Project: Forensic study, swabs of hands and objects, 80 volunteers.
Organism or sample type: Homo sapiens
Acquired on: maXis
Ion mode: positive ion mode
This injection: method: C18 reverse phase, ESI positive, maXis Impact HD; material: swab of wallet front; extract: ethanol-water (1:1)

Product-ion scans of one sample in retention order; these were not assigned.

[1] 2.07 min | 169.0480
169.0475/1.00,166.0678/0.40,157.0583/0.34,156.9463/0.27,151.0355/0.28
149.1074/0.32,145.0573/0.35,141.0517/0.61,141.0228/0.29,139.9930/0.33
126.0646/0.30,125.0632/0.41,93.0453/0.32,82.0486/0.28

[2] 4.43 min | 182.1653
177.9709/0.41,172.8163/0.45,165.1358/0.71,159.9710/0.43,158.0367/0.57
147.1205/0.57,141.9547/0.44,138.1264/1.00,136.9361/0.56,123.0873/0.53
121.0989/0.52,111.1151/0.83,96.0801/0.47,81.8976/0.53
